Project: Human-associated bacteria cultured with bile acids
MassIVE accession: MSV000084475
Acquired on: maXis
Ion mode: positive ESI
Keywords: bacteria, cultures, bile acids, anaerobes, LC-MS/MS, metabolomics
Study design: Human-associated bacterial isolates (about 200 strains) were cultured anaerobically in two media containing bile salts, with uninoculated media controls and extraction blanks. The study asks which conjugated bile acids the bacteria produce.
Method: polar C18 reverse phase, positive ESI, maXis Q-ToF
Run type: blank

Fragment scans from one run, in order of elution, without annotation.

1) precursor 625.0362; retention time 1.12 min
475.9916	5
477.9900	7
540.0053	14
558.0192	4
622.0292	100
623.0302	17

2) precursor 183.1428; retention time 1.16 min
84.9574	8
88.9317	24
90.9486	15
96.9390	17
97.9686	100
98.9660	8
112.9553	11
113.9638	40
114.9606	9
116.9764	12
117.9522	15
118.9432	11
122.9712	8
134.9415	8
136.9554	15
141.9585	16
142.9543	9
154.9072	10
160.9557	10
167.9168	9
167.9710	10
181.0998	9

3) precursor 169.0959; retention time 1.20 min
82.9469	7
84.9592	100
90.9672	9
102.9707	19
103.0528	6
116.9252	5
116.9629	9
117.0358	7
118.9850	7
121.0800	12
124.9285	5
134.9407	6
142.9842	9
149.9424	7
151.0139	5
154.9515	5
154.9822	6

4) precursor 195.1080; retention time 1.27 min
85.0759	9
99.0603	7
107.0491	47
128.9378	12
135.0438	100
136.0462	10
140.9608	11
146.9276	8
150.9347	8
152.9478	31
153.0645	11
154.0736	8
154.9146	7
155.1166	8
158.9357	10
160.0556	12
164.9037	4
170.9642	12
174.9705	11
176.9776	6
180.0991	7

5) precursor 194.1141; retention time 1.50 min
77.0386	12
82.9305	9
85.9436	9
98.0576	16
102.9429	10
107.0485	93
108.0514	10
112.0218	10
116.0037	10
116.9066	10
126.9601	10
132.9017	10
134.9243	11
134.9734	11
135.0436	100
136.0473	17
146.9233	9
152.9551	19
168.9250	10
174.9791	11
188.9128	9
194.1133	12

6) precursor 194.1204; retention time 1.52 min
84.9574	9
90.9054	8
96.9445	10
105.0715	8
107.0485	56
108.0530	10
118.9448	10
121.0779	13
131.0041	12
133.9374	9
135.0432	100
135.1299	9
136.0454	12
137.0479	8
138.9201	11
144.9588	8
170.9179	9
180.9033	11

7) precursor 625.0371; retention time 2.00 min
477.9921	5
540.0062	14
558.0162	5
622.0291	100
623.0322	19

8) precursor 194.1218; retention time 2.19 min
77.0384	7
82.9347	11
83.0475	10
88.0131	8
88.9796	8
107.0490	100
110.9896	6
130.9660	7
131.9485	7
133.9437	8
135.0445	94
136.0476	26
138.0570	10
150.9523	6
154.0787	11
166.0117	5
171.9651	8
178.9678	8
186.9354	8
188.9229	11

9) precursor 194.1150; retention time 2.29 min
84.9552	5
105.0736	6
107.0488	74
108.0532	11
133.0627	10
135.0435	100
136.0477	15
194.1155	19

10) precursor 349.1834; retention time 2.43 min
125.0207	9
132.9587	13
139.0832	16
157.0282	8
170.9275	10
193.0388	9
220.8994	7
228.8947	8
240.9342	14
247.0610	9
248.0208	8
267.0803	7
276.9890	10
282.9040	8
285.0928	11
305.9507	8
308.9586	7
329.9616	7
331.9585	8
338.8290	8
339.1029	12
349.1817	100

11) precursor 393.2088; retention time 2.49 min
84.9605	12
86.0964	15
120.0826	9
184.0033	8
189.0591	9
201.8896	11
238.9586	10
267.9823	10
282.9348	14
286.0094	10
287.1514	9
292.9183	11
305.8547	13
310.8640	11
310.9519	10
313.9200	10
321.9898	9
329.8458	12
334.8643	11
347.1620	9
347.8819	10
393.2094	100

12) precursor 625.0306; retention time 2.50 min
477.9892	7
540.0047	15
558.0168	5
622.0294	100
623.0312	16

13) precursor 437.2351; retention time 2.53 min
84.9583	15
129.0980	6
180.8851	6
191.0449	6
197.1314	8
214.0377	6
214.9239	6
247.9345	6
258.9533	7
263.1042	5
278.9309	10
290.1678	6
296.8759	7
310.8865	7
315.0762	5
324.9710	7
351.0399	6
355.8816	5
365.3865	6
367.8913	6
407.2567	6
437.2334	100

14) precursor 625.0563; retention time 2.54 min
477.9880	4
540.0054	12
558.0191	4
622.0284	100
623.0339	16

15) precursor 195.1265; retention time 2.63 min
76.9274	9
84.9591	10
91.0552	100
98.0610	8
99.0889	10
100.9293	9
104.9566	9
105.0027	9
107.0481	79
109.0359	11
123.1003	9
127.0099	15
131.0581	7
135.0450	66
136.0443	21
137.0438	13
141.9695	10
153.0633	11
154.0760	8
165.0709	10
174.8832	8
185.0276	9

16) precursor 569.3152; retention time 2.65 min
145.0088	15
158.0750	11
162.9251	12
204.8878	10
296.8876	14
306.0790	12
314.1827	13
347.1814	11
350.0842	13
366.1671	13
374.9455	12
378.0586	11
395.9665	11
413.7994	13
442.4928	14
453.8353	14
497.2769	11
497.9793	11
506.3257	10
511.1307	12
538.7070	10
569.3221	100

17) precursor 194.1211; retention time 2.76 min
77.0402	6
93.0358	5
94.0255	10
98.0603	10
100.0735	11
107.0488	66
124.0705	5
135.0446	100
136.0448	7
146.0612	6
148.0850	5
152.9455	7
153.1004	7
159.1153	8
169.1308	6
170.9609	11
175.0665	8
190.9670	12
194.1198	8

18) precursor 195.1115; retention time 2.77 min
88.0395	5
91.0512	10
98.0589	14
107.0469	13
135.0441	100
136.0467	22
136.9305	5
145.9883	4
146.9827	5
156.9628	9
157.0191	5
169.1313	4

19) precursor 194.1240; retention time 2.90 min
79.0527	17
84.9619	17
92.9017	6
100.0406	11
105.0460	8
105.0625	10
107.0488	100
108.9591	7
126.9254	5
131.9742	8
133.0753	8
134.9211	5
135.0436	100
136.0460	27
148.0761	11
150.9109	8
150.9360	9
160.9955	9
168.9256	5
169.1275	7

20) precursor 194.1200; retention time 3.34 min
77.0388	7
84.9581	11
89.0373	8
97.9880	8
103.9553	6
107.0491	45
108.0553	10
111.0778	7
114.9161	7
116.9978	6
134.9395	7
135.0429	100
136.0463	19
143.9472	7
149.0924	5
149.9871	13
152.1098	6
157.9851	7
160.9282	9
167.0553	8
173.0042	7
194.1181	29

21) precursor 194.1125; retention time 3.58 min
93.0710	10
97.0103	5
98.0591	14
98.0925	8
107.0485	95
108.0533	11
110.9142	14
133.0618	6
135.0029	5
135.0434	100
136.0475	9
137.0436	10
142.0136	5
145.0080	7
167.0628	9
171.0466	9
184.0743	7

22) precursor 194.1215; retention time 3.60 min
78.0413	5
95.0487	5
95.0620	7
107.0472	62
108.0501	6
135.0448	100
135.9165	10
136.0506	13
136.9310	5
136.9877	5
144.0913	5
150.9128	5
150.9355	6
151.0868	6
152.9546	8
153.0357	5
154.9482	5
161.9118	7
168.8567	5
169.1321	5
173.0112	5
177.1033	9

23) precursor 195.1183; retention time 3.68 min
84.9583	13
91.0533	7
92.0568	6
107.0491	70
109.0632	7
131.9305	5
132.0297	12
135.0437	100
140.9963	5
148.0668	7
154.0782	5
169.1331	9
171.0298	8
192.0215	8

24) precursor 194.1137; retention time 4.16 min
88.0140	7
90.8972	5
98.9867	5
99.9892	8
100.9318	6
102.0437	9
102.9687	8
107.0494	55
108.0501	6
109.0575	9
116.8944	6
118.9106	6
120.0529	12
135.0427	100
136.0428	4
150.9705	6
167.0432	9
172.9177	8
174.9893	7
191.0394	4

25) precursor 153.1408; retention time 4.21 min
82.0664	13
84.9576	20
87.0640	13
95.0490	9
96.0814	7
105.9487	7
110.0359	11
120.0208	11
139.0067	4
143.0296	14
153.1387	100

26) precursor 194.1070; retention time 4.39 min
82.9331	8
97.9667	5
98.9853	6
101.9389	7
107.0489	61
107.9601	7
114.9142	6
117.0301	14
118.9529	6
125.0706	6
132.9287	6
134.0863	6
135.0446	100
135.0996	5
136.0478	14
142.1052	11
156.9280	7
157.8916	11
168.0199	11

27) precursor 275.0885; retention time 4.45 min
88.0757	40
89.0787	17
93.9802	9
102.0887	18
103.0960	15
106.0852	93
111.1211	11
132.8859	9
134.9229	13
142.0525	15
147.0502	9
171.9676	11
188.9675	10
213.2472	9
214.9356	12
232.9206	10
251.9053	12
252.9265	10
254.9404	12
256.2610	100
257.2617	11
273.2631	12

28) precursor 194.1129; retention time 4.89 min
84.9591	11
98.9781	5
103.9536	6
105.0653	4
107.0483	57
114.0545	4
135.0444	100
136.0426	4
144.9288	4
148.0867	4
151.1145	6
159.0268	4
172.0308	5
192.0205	9

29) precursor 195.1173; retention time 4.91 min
84.9588	5
98.0608	9
98.9869	5
107.0484	54
112.9686	5
113.9401	5
118.9104	6
121.0676	10
135.0434	100
136.0455	12
137.1299	7
154.0159	5
154.0746	6
162.9600	5
172.9503	5

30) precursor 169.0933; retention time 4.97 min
82.0110	9
84.9587	100
88.9528	7
102.9699	19
117.0026	8
133.9605	11
142.9815	7
151.9497	11

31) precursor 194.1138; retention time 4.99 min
84.9533	9
86.0930	9
99.9436	7
105.9926	10
107.0471	92
135.0439	100
136.9146	5
138.0764	14
149.0197	11
168.9690	10
179.9571	13

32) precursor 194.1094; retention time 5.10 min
90.9978	5
104.0637	6
107.0486	79
127.0898	6
133.0619	4
135.0435	100
136.0469	14
136.9183	5
137.0898	6
141.9616	7
161.0112	4
162.0635	5
178.1071	9
192.0257	5

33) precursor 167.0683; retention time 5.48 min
84.9594	100
95.0515	13
103.0487	10
120.0818	13
120.9850	5
121.0394	8
124.0872	18
125.9833	5
133.0161	5
149.1102	7

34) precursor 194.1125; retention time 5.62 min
77.0374	5
98.0563	5
98.9750	4
107.0494	42
108.0513	4
109.0631	5
135.0435	100
136.0467	14
148.0867	5
194.1157	18

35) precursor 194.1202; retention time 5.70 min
84.9588	19
85.9443	10
105.0699	7
105.9937	7
107.0487	46
108.0499	5
115.9997	7
121.0264	8
121.0513	7
135.0437	100
136.8396	5
142.9198	8
149.0572	8
149.1078	6
154.0739	10
194.1224	7

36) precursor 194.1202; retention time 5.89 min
78.9657	6
81.0437	4
90.9769	9
107.0474	59
112.0243	7
113.9641	8
134.0690	8
134.9353	8
135.0440	100
136.0453	28
146.9733	7
149.1061	6
154.0790	11
168.9383	8

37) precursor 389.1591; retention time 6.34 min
91.0542	28
167.0898	7
170.9757	5
172.0182	8
172.9954	7
184.8903	6
211.0294	21
212.0227	13
229.0315	23
247.0468	100
249.0446	14
250.8810	5
287.0641	21
289.0485	10
323.0735	19
323.1671	6
324.0808	8
325.3359	6
349.2363	6
386.3685	12
387.2130	6
387.3735	8

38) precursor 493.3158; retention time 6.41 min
128.9505	2
131.0313	3
134.0132	3
135.9645	2
137.0966	4
142.9384	3
155.0630	3
158.9641	3
216.9220	2
240.9145	2
246.1054	4
248.9121	3
287.1316	2
379.2484	2
421.2373	2
455.1764	2
491.6530	2
493.3147	100

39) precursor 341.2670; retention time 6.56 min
83.0847	6
98.1068	8
112.1189	7
149.1342	7
177.1596	8
194.9833	6
294.0573	4
294.1629	8
323.1760	5
339.2088	4
339.2436	5
341.2651	100

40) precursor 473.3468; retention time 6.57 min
100.0771	6
106.9669	3
132.0831	7
158.9592	5
189.0626	6
200.9509	18
205.1350	5
207.0286	4
211.0731	5
222.8828	6
226.0827	6
262.1938	6
345.2076	5
415.2935	4
442.3232	4
469.9576	4
473.3418	100

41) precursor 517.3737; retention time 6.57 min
90.9753	24
97.1000	6
179.9190	9
184.8847	6
236.1348	7
244.8421	6
255.0901	7
265.0210	5
302.8494	9
310.8271	5
317.1710	7
333.1939	6
404.9622	10
459.3247	4
515.3670	8
517.3666	100

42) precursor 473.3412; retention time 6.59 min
125.0231	5
125.0943	9
133.1046	5
135.1138	5
137.0666	4
158.9630	7
179.1040	4
184.8862	3
200.9530	23
218.2580	3
236.9825	4
269.8737	3
339.2296	4
372.4298	4
406.9286	3
451.2327	4
471.3341	9
473.3455	100

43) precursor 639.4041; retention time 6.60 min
128.9480	6
184.8875	7
200.9568	9
230.9563	6
301.1453	6
346.7785	5
365.8742	8
366.0147	6
366.7631	6
375.2034	6
434.9648	4
519.0886	7
556.1859	6
557.9579	6
594.3597	4
604.9882	4
617.4194	7
635.2780	3
636.4675	5
637.0964	5
639.4062	100

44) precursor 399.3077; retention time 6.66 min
97.0668	7
122.1090	6
125.0704	4
128.9521	4
140.0658	3
141.9855	5
155.1424	4
184.8870	11
199.0691	4
228.0453	3
241.0836	4
242.8513	2
317.1017	4
323.1532	2
397.2119	3
397.2880	11
399.3070	100

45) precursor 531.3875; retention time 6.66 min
89.0577	4
97.1007	4
158.9599	8
183.7855	4
184.0828	5
190.9215	5
190.9727	4
200.9611	4
226.8768	5
280.8897	5
284.8388	6
294.8917	3
300.9348	5
330.2111	5
342.8245	4
393.2157	4
395.2184	5
443.2005	5
451.0246	6
515.1740	4
529.3800	12
531.3870	100

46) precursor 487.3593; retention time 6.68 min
80.9475	2
89.0819	2
90.9760	7
91.0544	2
144.9319	3
200.2026	2
228.2332	11
229.2340	3
231.0603	3
252.8746	2
255.2291	4
257.2690	2
282.1833	2
283.2625	4
284.2658	6
312.2890	2
367.3483	2
484.4280	4
484.4707	4
485.3418	2
485.4800	4
487.3614	100

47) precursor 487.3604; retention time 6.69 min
85.1009	1
90.9754	1
158.9659	2
184.8927	2
197.1140	1
210.0383	2
228.2315	13
230.2373	2
256.2659	1
283.2626	3
284.2684	3
285.8050	1
311.2991	3
347.7871	1
387.9284	1
405.2206	1
437.2708	1
443.2942	1
484.4676	2
484.5524	1
485.4400	1
487.3594	100

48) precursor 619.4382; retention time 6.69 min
226.9747	5
269.9307	7
287.9483	6
289.9404	6
291.9385	5
331.9537	16
346.7854	6
373.9703	6
393.9785	12
395.9676	6
413.9862	5
415.9760	13
455.9883	31
457.9789	6
475.9949	17
477.9837	26
478.9827	5
494.0006	5
540.0079	100
541.0019	8
558.0138	32
619.4390	57

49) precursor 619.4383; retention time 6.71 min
90.9755	6
125.9920	7
243.9372	7
290.9290	6
331.9505	9
336.9537	6
345.2323	6
351.9577	11
353.9479	14
393.9737	65
413.9779	26
415.9669	6
455.9836	38
475.9961	30
477.9901	47
478.9828	7
495.9936	6
540.0110	100
541.0088	10
558.0188	47
559.0178	6
619.4426	81

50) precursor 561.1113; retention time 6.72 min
90.9758	23
128.9543	24
140.9571	24
184.8895	28
200.9474	29
240.9076	24
248.1004	25
273.1049	32
273.2832	25
275.7102	23
312.3293	24
349.2609	23
357.1414	37
420.8165	31
505.2432	26
512.2431	28
516.1924	24
523.0991	25
535.8144	29
540.2476	27
559.1361	27
561.1148	100

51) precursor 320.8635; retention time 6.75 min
108.0800	9
178.8800	6
184.8895	100
185.8918	6
186.8883	11
218.1475	6
244.0854	5
248.1657	5
301.1421	6
318.3033	5
319.1599	14
319.2231	8

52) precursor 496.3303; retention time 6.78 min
83.0583	8
90.9774	93
104.9727	11
144.0423	10
158.9635	57
173.0955	9
182.8964	9
184.8849	10
212.2349	20
226.8727	18
226.9502	100
242.8430	7
250.8876	9
250.9629	8
285.2159	8
295.0868	13
313.1396	8
383.1490	10
393.1591	8
422.1920	8
493.3159	9
494.4905	8

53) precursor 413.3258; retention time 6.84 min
80.9471	8
271.1154	7
283.1173	5
287.1953	8
291.1914	8
323.1693	8
346.8708	7
411.1571	9
411.2986	18
413.3264	100

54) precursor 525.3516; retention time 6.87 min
90.9729	9
133.0891	8
184.8914	30
252.8762	43
253.2160	6
261.3079	7
264.2441	5
283.2633	18
287.1975	7
288.9217	6
313.1461	7
318.8610	6
320.8658	10
346.7868	6
357.1156	6
427.1413	7
434.2577	6
479.1498	8
480.2090	6
522.3833	7
523.3372	6
525.3525	100

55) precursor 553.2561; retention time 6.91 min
82.9478	3
83.0615	6
90.9792	4
119.0853	4
142.9364	3
184.8913	7
216.9225	7
219.1022	4
251.0872	4
300.8364	3
311.2885	3
323.1565	3
347.1653	4
413.2426	4
418.9970	3
419.1800	13
433.1883	4
486.1560	5
518.3447	4
550.6422	10
551.6322	20
553.2536	100

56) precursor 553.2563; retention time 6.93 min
143.0668	4
158.9587	3
173.1015	5
226.9551	9
264.9179	3
278.1057	4
283.9738	5
284.8182	4
286.3108	3
298.3348	6
315.1757	4
353.2636	4
385.2636	3
403.1909	4
413.1809	3
419.1737	4
483.2856	4
500.0975	4
508.0216	6
550.6318	40
551.6280	16
553.2565	100

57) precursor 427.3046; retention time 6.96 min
90.9757	77
95.0866	12
158.9640	87
163.0735	10
167.1000	9
170.0405	10
221.1684	7
221.2303	7
224.9136	14
226.9502	35
239.1376	7
242.8483	10
301.1406	23
315.1186	6
316.0986	14
319.1435	7
358.1445	7
386.1671	8
389.2092	7
423.2401	8
425.2859	66
427.3027	100

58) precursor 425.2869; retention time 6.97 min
90.9754	48
151.1489	25
177.0883	29
179.0631	33
185.1167	25
189.0132	29
221.0215	25
236.1003	25
242.8471	25
271.1628	26
291.1182	36
296.2568	30
310.2836	24
315.0204	29
315.1177	100
356.1633	35
357.1367	25
360.1491	24
369.1917	25
378.2473	31
385.1341	24
391.2094	26

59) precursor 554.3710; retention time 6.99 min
90.9749	31
158.9639	11
216.9247	45
218.9222	9
226.9525	17
227.9515	10
272.9163	10
283.2655	10
297.2190	10
346.9729	12
350.0156	11
350.2136	10
352.8042	15
389.8567	10
507.0718	11
535.3609	11
550.6376	14
551.3931	10
551.6158	27
552.3058	12
552.6362	18
554.3665	100

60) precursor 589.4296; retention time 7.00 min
90.9745	6
171.0968	7
184.8885	17
185.8873	6
211.1226	7
242.8366	5
248.9312	6
252.8766	23
276.0951	5
281.1329	5
283.2647	5
296.9071	5
320.8616	13
332.9604	5
350.1675	5
366.2659	6
373.2036	5
486.3710	7
586.3757	8
587.3956	9
587.5049	6
589.4283	100

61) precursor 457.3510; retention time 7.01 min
90.9743	5
103.0116	11
110.0679	7
164.0831	9
184.8882	33
185.8889	20
239.0529	7
240.8566	6
252.1511	6
252.8728	13
253.8900	6
269.1520	4
361.2767	7
369.2263	9
402.3134	5
411.2739	5
437.4436	7
454.3235	4
454.6558	5
455.2235	5
455.3221	5
457.3513	100

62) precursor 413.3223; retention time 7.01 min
80.9480	9
119.0875	7
121.0921	7
140.0788	9
158.9634	6
184.8924	6
204.9902	8
208.0444	7
217.1034	6
308.0603	4
345.2356	7
366.3401	5
371.1711	15
373.1663	8
411.3625	8
413.3235	100

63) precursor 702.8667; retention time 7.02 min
90.9763	18
158.9632	33
226.8871	5
226.9518	100
227.9504	6
294.8641	6
362.8507	6
362.9206	20
631.8004	4
699.9606	5
